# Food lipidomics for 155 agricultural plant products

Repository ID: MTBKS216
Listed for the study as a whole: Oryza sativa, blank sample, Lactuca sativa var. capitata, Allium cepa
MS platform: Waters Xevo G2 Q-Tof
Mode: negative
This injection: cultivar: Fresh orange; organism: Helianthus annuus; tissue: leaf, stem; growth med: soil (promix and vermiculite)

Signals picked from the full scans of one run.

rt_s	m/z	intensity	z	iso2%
10	320.715	2.3e2	-	-
10	180.838	4.6e2	-	-
10	109.042	3.3e2	-	-
10	180.921	2.0e2	-	-
11	221.844	5.3e2	-	-
11	261.895	2.3e2	-	-
11	160.842	3.9e2	-	-
12	210.951	4.9e2	-	-
12	252.997	2.8e2	-	-
12	206.976	2.1e2	-	-
12	255.817	1.7e2	-	-
12	295.046	2.5e2	-	-
12	134.988	2.3e2	-	-
12	139.011	2.5e2	-	-
13	178.981	2.5e2	-	-
13	137.007	3.4e2	-	-
13	180.840	6.6e2	-	-
13	106.041	2.0e2	-	-
14	100.935	3.0e2	-	-
14	109.039	4.8e2	-	-
14	225.063	2.3e2	-	-
15	179.054	6.9e2	-	-
15	683.229	1.6e2	-	-
15	383.136	6.1e2	-	-
15	433.207	5.2e2	-	-
15	493.102	2.3e2	-	-
15	373.141	6.3e2	-	-
15	447.095	3.2e2	-	-
15	275.918	2.9e2	-	-
15	128.960	7.0e2	-	-
15	429.213	6.4e2	-	-
15	129.976	4.1e2	-	-
15	194.082	2.7e2	-	-
15	114.990	2.4e2	-	-
16	111.008	7.1e2	-	-
16	115.004	2.1e2	-	-
16	145.952	3.9e2	-	-
16	411.204	3.1e2	-	-
16	101.023	2.4e2	-	-
16	267.156	1.8e2	-	-
17	167.037	6.0e2	-	-
17	158.978	5.5e2	-	-
17	301.070	2.9e2	-	-
17	464.091	2.7e2	-	-
19	283.060	6.9e2	-	-
19	197.096	6.8e2	-	-
19	207.066	6.6e2	-	-
19	100.050	6.2e2	-	-
19	243.101	4.9e2	-	-
19	477.101	2.2e2	-	-
21	361.089	4.9e2	-	-
21	405.155	2.7e2	-	-
21	315.087	2.2e2	-	-
21	269.049	2.0e2	-	-
23	123.045	4.2e2	-	-
25	183.138	7.4e2	-	-
25	182.921	4.9e2	-	-
25	136.861	3.6e2	-	-
27	407.172	4.4e2	-	-
27	180.921	1.9e2	-	-
27	144.883	1.7e2	-	-
29	187.860	1.8e2	-	-
30	210.948	5.9e2	-	-
30	505.919	2.7e2	-	-
30	217.124	1.7e2	-	-
31	137.010	4.0e2	-	-
31	341.054	1.8e2	-	-
32	211.134	2.9e2	-	-
32	213.149	2.2e2	-	-
32	322.712	5.0e2	-	-
32	425.254	4.2e2	-	-
32	197.808	2.5e2	-	-
32	805.439	1.5e2	-	-
33	136.868	2.2e2	-	-
33	345.067	3.8e2	-	-
33	109.042	6.2e2	-	-
33	219.847	6.0e2	-	-
33	158.973	3.0e2	-	-
34	407.184	3.4e2	-	-
34	134.989	2.0e2	-	-
34	276.740	1.6e2	-	-
34	221.842	5.5e2	-	-
34	106.038	2.1e2	-	-
34	463.090	1.6e2	-	-
35	803.430	4.5e2	-	-
35	199.804	3.1e2	-	-
35	100.936	3.3e2	-	-
35	197.811	2.9e2	-	-
35	144.883	1.8e2	-	-
35	182.837	1.6e2	-	-
35	322.716	3.1e2	-	-
35	182.956	1.8e2	-	-
35	359.077	5.6e2	-	-
35	315.051	4.7e2	-	-
35	335.216	3.1e2	-	-
35	263.893	1.7e2	-	-
36	320.718	1.9e2	-	-
36	223.836	1.7e2	-	-
36	249.147	5.7e2	-	-
36	189.090	4.5e2	-	-
36	341.044	2.2e2	-	-
37	137.011	2.6e2	-	-
37	335.225	4.4e2	-	-
37	160.843	3.6e2	-	-
37	803.421	3.5e2	-	-
37	206.974	3.2e2	-	-
37	195.811	3.2e2	-	-
37	529.300	3.2e2	-	-
37	132.868	4.2e2	-	-
37	221.844	5.8e2	-	-
37	210.949	5.2e2	-	-
37	341.055	3.2e2	-	-
37	257.812	2.4e2	-	-
38	324.709	1.8e2	-	-
38	206.977	2.1e2	-	-
38	295.042	2.0e2	-	-
38	671.469	1.7e2	-	-
39	184.950	1.5e2	-	-
39	255.816	4.8e2	-	-
39	256.958	3.8e2	-	-
39	293.171	1.7e2	-	-
39	100.934	6.0e2	-	-
40	335.221	4.1e2	-	-
40	299.094	1.8e2	-	-
40	162.841	1.6e2	-	-
40	197.809	3.2e2	-	-
40	787.353	1.9e2	-	-
41	293.175	4.9e2	-	-
41	320.715	3.0e2	-	-
41	134.034	2.4e2	-	-
41	261.891	2.1e2	-	-
41	294.182	1.8e2	-	-
41	169.833	2.1e2	-	-
42	322.718	2.6e2	-	-
42	144.882	2.0e2	-	-
42	174.953	1.6e2	-	-
42	136.862	1.5e2	-	-
42	803.405	2.0e2	-	-
42	195.808	4.1e2	-	-
42	158.976	2.6e2	-	-
43	263.894	1.9e2	-	-
43	134.861	2.0e2	-	-
43	134.869	3.4e2	-	-
43	160.840	2.7e2	-	-
43	315.055	2.3e2	-	-
43	345.063	3.0e2	-	-
43	257.821	2.9e2	-	-
44	247.133	5.6e2	-	-
44	182.952	2.3e2	-	-
45	199.806	2.6e2	-	-
45	315.048	2.5e2	-	-
45	223.839	2.0e2	-	-
45	132.870	2.8e2	-	-
45	137.011	2.2e2	-	-
45	109.041	4.9e2	-	-
46	160.843	2.5e2	-	-
46	341.047	2.3e2	-	-
46	136.863	1.5e2	-	-
46	195.809	2.1e2	-	-
47	236.106	1.9e2	-	-
47	303.937	2.7e2	-	-
47	252.996	1.5e2	-	-
47	210.946	5.4e2	-	-
47	158.978	4.9e2	-	-
48	322.714	3.2e2	-	-
48	144.882	2.8e2	-	-
48	100.934	4.7e2	-	-
48	293.174	3.7e2	-	-
48	320.718	2.4e2	-	-
49	739.342	3.6e2	-	-
49	197.806	3.2e2	-	-
49	199.803	1.8e2	-	-
49	740.339	2.0e2	-	-
50	178.977	2.5e2	-	-
50	137.010	2.1e2	-	-
50	132.870	1.9e2	-	-
50	136.862	1.5e2	-	-
50	210.949	6.6e2	-	-
51	206.972	3.9e2	-	-
51	158.973	2.6e2	-	-
51	322.713	2.0e2	-	-
51	162.839	2.9e2	-	-
52	109.042	5.4e2	-	-
52	178.973	3.1e2	-	-
52	299.862	1.8e2	-	-
52	142.882	1.6e2	-	-
52	160.843	4.2e2	-	-
53	739.327	3.6e2	-	-
53	132.864	2.2e2	-	-
53	739.336	3.4e2	1	-
53	221.843	6.1e2	-	-
53	261.888	2.2e2	-	-
53	123.057	1.6e2	-	-
54	257.814	2.8e2	-	-
54	210.947	4.8e2	-	-
54	341.044	2.8e2	-	-
54	169.838	1.8e2	-	-
55	297.869	1.5e2	-	-
55	197.808	4.2e2	-	-
55	320.715	3.3e2	-	-
55	106.041	2.6e2	-	-
56	221.845	4.4e2	-	-
56	162.837	2.7e2	-	-
56	174.954	3.2e2	-	-
56	206.970	2.9e2	-	-
56	322.714	4.6e2	-	-
56	134.040	2.2e2	-	-
57	109.038	5.9e2	-	-
57	219.848	7.3e2	-	-
57	195.809	3.5e2	-	-
57	671.468	2.1e2	-	-
57	123.057	1.8e2	-	-
58	142.884	1.6e2	-	-
58	144.882	3.4e2	-	-
58	319.225	3.0e2	-	-
59	210.943	2.7e2	-	-
59	158.976	5.0e2	-	-
59	195.812	2.3e2	-	-
59	144.928	1.5e2	-	-
60	134.862	2.2e2	-	-
60	132.869	1.9e2	-	-
60	100.934	4.8e2	-	-
60	160.842	3.0e2	-	-
61	252.997	2.0e2	-	-
61	178.983	3.0e2	-	-
61	303.938	2.3e2	-	-
61	182.840	1.8e2	-	-
61	123.053	1.6e2	-	-
61	261.890	1.9e2	-	-
62	255.822	4.4e2	-	-
62	109.038	4.7e2	-	-
62	322.716	3.3e2	-	-
62	144.882	1.8e2	-	-
63	162.838	2.4e2	-	-
63	255.827	1.7e2	-	-
63	210.951	4.3e2	-	-
63	195.811	2.4e2	-	-
64	341.051	3.2e2	-	-
64	134.864	2.3e2	-	-
64	319.234	5.0e2	-	-
65	197.807	3.4e2	-	-
65	252.997	2.8e2	-	-
65	320.711	2.2e2	-	-
65	194.081	2.2e2	-	-
65	178.977	1.6e2	-	-
66	137.005	2.0e2	-	-
66	320.719	3.1e2	-	-
66	134.041	1.9e2	-	-
67	206.974	2.5e2	-	-
67	303.934	1.7e2	-	-
67	261.894	4.3e2	-	-
67	144.881	3.7e2	-	-
68	162.834	1.6e2	-	-
68	160.843	2.5e2	-	-
68	277.181	1.6e2	-	-
68	158.977	4.7e2	-	-
68	106.041	1.6e2	-	-
69	255.820	3.2e2	-	-
69	256.950	1.8e2	-	-
69	146.965	1.6e2	-	-
69	322.713	2.7e2	-	-
70	109.040	5.7e2	-	-
70	187.862	3.3e2	-	-
70	178.981	2.5e2	-	-
70	195.809	2.4e2	-	-
70	261.897	2.1e2	-	-
70	174.954	2.0e2	-	-
71	180.840	7.2e2	-	-
71	693.445	1.9e2	-	-
71	210.951	3.5e2	-	-
71	671.465	2.2e2	-	-
72	259.816	5.3e2	-	-
72	197.805	2.6e2	-	-
72	142.882	2.1e2	-	-
72	134.032	1.7e2	-	-
72	261.892	1.6e2	-	-
72	144.883	2.4e2	-	-
72	322.715	2.9e2	-	-
72	134.865	2.3e2	-	-
72	257.815	3.2e2	-	-
72	162.836	1.6e2	-	-
73	160.842	2.2e2	-	-
73	199.808	1.9e2	-	-
73	180.839	6.6e2	-	-
73	722.363	4.7e2	-	-
73	711.344	2.5e2	-	-
73	144.880	2.2e2	-	-
74	137.007	2.7e2	-	-
74	195.814	2.2e2	-	-
74	315.049	1.6e2	-	-
74	738.339	2.6e2	-	-
74	773.324	1.7e2	-	-
75	341.051	2.0e2	-	-
75	675.360	4.2e2	1	-
75	261.890	2.4e2	-	-
75	210.954	2.3e2	-	-
75	162.839	1.7e2	-	-
75	189.858	1.6e2	-	-
75	263.892	1.7e2	-	-
75	395.236	1.7e2	-	-
76	305.941	3.9e2	-	-
76	723.373	2.1e2	-	-
76	109.039	5.9e2	-	-
76	255.817	3.8e2	-	-
76	195.808	2.8e2	-	-
76	671.464	2.0e2	-	-
76	132.869	1.6e2	-	-
76	180.837	6.8e2	-	-
76	158.975	3.9e2	-	-
77	257.822	5.1e2	-	-
77	672.462	1.7e2	-	-
78	722.374	3.7e2	-	-
78	711.329	1.6e2	-	-
78	182.839	3.2e2	-	-
78	160.844	2.4e2	-	-
78	311.170	4.9e2	-	-
78	695.452	2.5e2	-	-
79	562.312	5.4e2	-	-
79	299.865	2.1e2	-	-
79	696.478	1.5e2	-	-
79	180.842	6.1e2	-	-
80	187.860	2.0e2	-	-
80	693.459	1.8e2	-	-
80	178.975	2.5e2	-	-
80	123.053	2.3e2	-	-
80	723.374	1.6e2	-	-
81	160.840	3.2e2	-	-
81	695.466	2.6e2	-	-
81	162.841	1.9e2	-	-
81	101.938	1.7e2	-	-
81	106.042	1.7e2	-	-
81	109.040	6.6e2	-	-
81	693.442	2.7e2	-	-
81	195.815	1.9e2	-	-
81	137.007	1.8e2	-	-
81	199.810	1.6e2	-	-
81	711.338	1.6e2	-	-
82	144.884	1.8e2	-	-
82	261.890	3.1e2	-	-
82	210.950	3.0e2	-	-
83	675.367	1.6e2	-	-
83	134.865	1.5e2	-	-
83	495.336	1.5e2	-	-
84	320.716	4.0e2	-	-
84	169.876	2.5e2	-	-
84	144.878	2.2e2	-	-
84	197.808	4.0e2	-	-
84	255.823	4.0e2	-	-
85	210.947	3.7e2	-	-
85	263.885	1.9e2	-	-
85	317.214	6.9e2	-	-
85	317.209	6.0e2	-	-
85	195.808	2.6e2	-	-
85	132.867	2.1e2	-	-
85	182.951	1.9e2	-	-
86	474.263	4.6e2	-	-
86	223.844	1.9e2	-	-
86	257.819	3.3e2	-	-
86	320.714	2.0e2	-	-
86	322.715	2.0e2	-	-
86	672.467	1.8e2	-	-
87	481.262	3.9e2	-	-
87	671.478	2.9e2	-	-
87	221.842	6.5e2	-	-
87	295.229	1.7e2	-	-
87	695.470	1.6e2	-	-
87	109.042	3.9e2	-	-
87	451.308	3.7e2	-	-
88	318.214	2.7e2	-	-
88	160.840	2.5e2	-	-
88	101.934	1.7e2	-	-
88	261.894	2.9e2	-	-
88	259.820	2.2e2	-	-
88	639.177	1.6e2	-	-
88	481.255	6.2e2	-	-
88	137.012	2.9e2	-	-
89	562.314	2.3e2	-	-
89	144.884	1.7e2	-	-
89	640.169	5.0e2	-	-
89	638.173	4.5e2	-	-
89	261.888	3.0e2	-	-
89	598.322	2.0e2	-	-
89	781.424	1.9e2	-	-
89	257.819	1.8e2	-	-
90	676.145	3.2e2	-	-
90	561.319	5.9e2	-	-
90	256.956	2.2e2	-	-
90	169.835	1.9e2	-	-
91	693.440	2.2e2	-	-
91	691.438	1.9e2	-	-
92	109.040	6.4e2	-	-
92	158.974	7.1e2	-	-
92	101.936	2.2e2	-	-
93	195.810	4.0e2	-	-
93	160.846	1.7e2	-	-
93	577.306	7.0e2	-	-
93	210.950	2.8e2	-	-
93	611.280	2.2e2	-	-
94	613.229	2.8e2	-	-
94	673.283	2.3e2	-	-
